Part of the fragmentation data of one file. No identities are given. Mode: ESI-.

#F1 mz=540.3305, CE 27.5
# HIGH
61.9882	540.3311
# MID
455.3551

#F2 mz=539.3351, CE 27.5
# HIGH
439.3233	457.3318	539.3353
# MID
61.9884	191.0560	471.3468
# LOW
59.0138

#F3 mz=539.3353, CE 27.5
# HIGH
457.3332	471.3483	539.3353
# MID
395.3303	439.3222
# LOW
61.9883

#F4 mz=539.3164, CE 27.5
# HIGH
501.3221	503.3367
# MID
61.9883	441.3396	483.3086	539.3109
# LOW
191.0553	391.3022	457.3290	485.3277

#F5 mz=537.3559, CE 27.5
# HIGH
455.3530	537.3561

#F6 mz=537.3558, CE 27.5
# HIGH
455.3528	537.3557

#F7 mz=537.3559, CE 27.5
# HIGH
455.3529	537.3564

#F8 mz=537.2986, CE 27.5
# HIGH
501.3223
# MID
379.3008	409.3113	453.3022
# LOW
471.3143

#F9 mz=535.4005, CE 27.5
# HIGH
59.0138
# MID
61.9882

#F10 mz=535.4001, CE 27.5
# HIGH
59.0138

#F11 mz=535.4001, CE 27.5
# HIGH
59.0138

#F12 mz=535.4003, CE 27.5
# HIGH
59.0137	61.9882
# LOW
191.0559

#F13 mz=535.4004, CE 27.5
# HIGH
59.0138

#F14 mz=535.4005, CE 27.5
# HIGH
59.0138

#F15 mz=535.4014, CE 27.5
# HIGH
59.0137	489.3489
# MID
61.9883	488.3452
# LOW
92.1016	455.3160	487.3433

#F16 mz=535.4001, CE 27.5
# HIGH
59.0138	489.3496
# LOW
191.0556	471.3374

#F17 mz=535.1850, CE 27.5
# HIGH
116.9284
# MID
59.0138	99.9257

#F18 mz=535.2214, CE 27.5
# HIGH
96.9599
# MID
59.0138	78.9589

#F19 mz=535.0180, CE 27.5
# HIGH
116.9284
# MID
59.0138	99.9256
# LOW
71.0137

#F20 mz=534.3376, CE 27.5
# HIGH
163.1127	534.3376
# MID
179.1077	358.2179

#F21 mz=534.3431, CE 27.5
# HIGH
61.9882

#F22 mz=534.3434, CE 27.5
# HIGH
61.9882
# LOW
59.0137

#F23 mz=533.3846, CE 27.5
# HIGH
59.0137

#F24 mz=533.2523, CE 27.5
# HIGH
59.0137	191.0560
# MID
135.0451	335.2212

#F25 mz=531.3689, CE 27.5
# HIGH
59.0137
# MID
471.3482

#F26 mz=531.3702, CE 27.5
# HIGH
59.0138
# MID
191.0560	471.3474

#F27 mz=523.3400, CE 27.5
# HIGH
455.3529	523.3409

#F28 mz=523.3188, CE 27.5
# HIGH
487.3423
# LOW
469.3288

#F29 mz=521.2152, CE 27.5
# HIGH
82.9541
# MID
59.0138	191.0561

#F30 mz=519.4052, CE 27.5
# HIGH
59.0138

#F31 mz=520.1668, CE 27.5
# HIGH
61.9882

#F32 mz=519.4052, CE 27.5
# HIGH
59.0138

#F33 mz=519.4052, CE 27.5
# HIGH
59.0138

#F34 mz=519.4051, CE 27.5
# HIGH
59.0137

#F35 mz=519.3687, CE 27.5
# HIGH
59.0138

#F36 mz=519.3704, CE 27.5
# HIGH
59.0138
# MID
191.0562

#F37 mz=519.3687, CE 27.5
# HIGH
59.0138

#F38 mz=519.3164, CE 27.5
# HIGH
59.0137	71.0137	85.0294	101.0242	173.0453	357.2643	519.3207
# MID
57.0344	73.0293	83.0137	89.0243	93.0342	96.9600	113.0243	123.0450	153.0555	191.0557	357.1552

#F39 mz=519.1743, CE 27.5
# HIGH
96.9599
# MID
78.9590	191.0558

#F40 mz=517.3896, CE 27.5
# HIGH
59.0137
# MID
471.3486

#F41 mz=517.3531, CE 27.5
# HIGH
59.0138

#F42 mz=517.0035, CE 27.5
# HIGH
59.0137	174.9923	217.0029	374.9922
# MID
201.0255	359.0147

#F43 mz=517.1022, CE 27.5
# HIGH
116.9285
# MID
59.0138	96.9599	98.9558	99.9257	115.9206	517.1019

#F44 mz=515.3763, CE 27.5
# HIGH
59.0138	191.0560
# MID
78.9588	192.0594	469.3327
# LOW
85.0297	152.9954

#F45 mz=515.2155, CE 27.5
# HIGH
96.9599
# MID
191.0559
# LOW
59.0138

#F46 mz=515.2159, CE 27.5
# HIGH
96.9599
# LOW
59.0137	78.9589

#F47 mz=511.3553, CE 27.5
# HIGH
77.0097	122.9681	148.0650	151.1751	151.1876	191.0565	220.0723	404.0431

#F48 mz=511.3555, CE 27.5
# HIGH
78.9588	191.0559
# MID
54.9906	56.9863	59.0139	61.9882	115.0748	138.9566	181.8823	283.7761	293.1440	420.0869	511.3612

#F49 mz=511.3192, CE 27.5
# HIGH
59.0139	61.2615	64.2614	72.7304	90.5667	98.1830	191.0547	257.3564	273.9731

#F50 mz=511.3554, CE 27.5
# HIGH
70.9315	81.8904	101.9958	117.1287	120.8330	124.8737	195.9491

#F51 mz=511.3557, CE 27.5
# HIGH
95.8801	112.0594	191.0560	494.5554	511.3574
# MID
54.0524	59.0138	103.0123	175.8314	209.1189

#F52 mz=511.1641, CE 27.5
# HIGH
120.9964

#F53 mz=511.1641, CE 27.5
# HIGH
120.9964

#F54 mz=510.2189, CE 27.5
# HIGH
61.9882

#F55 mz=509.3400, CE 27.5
# HIGH
61.9885	156.0725	266.1436	348.3423	408.1724	440.4008

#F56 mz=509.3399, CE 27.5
# HIGH
59.0139	61.9882	136.0494	191.0553	473.3261	486.2365

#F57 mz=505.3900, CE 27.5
# HIGH
52.0828	59.0137	61.9884	70.0214	74.0204	147.8215	191.0562	195.0763	200.1931	248.0975	469.3333

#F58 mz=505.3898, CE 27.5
# HIGH
191.0560	469.3352
# MID
59.0137	67.0028	78.9589	172.8130	254.7737	459.3418

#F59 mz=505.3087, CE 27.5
# HIGH
59.0137	61.9881	268.3292	340.2729

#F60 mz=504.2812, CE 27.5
# HIGH
61.9882

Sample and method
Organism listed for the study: Nerium oleander
Mass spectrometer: Q Exactive
Study: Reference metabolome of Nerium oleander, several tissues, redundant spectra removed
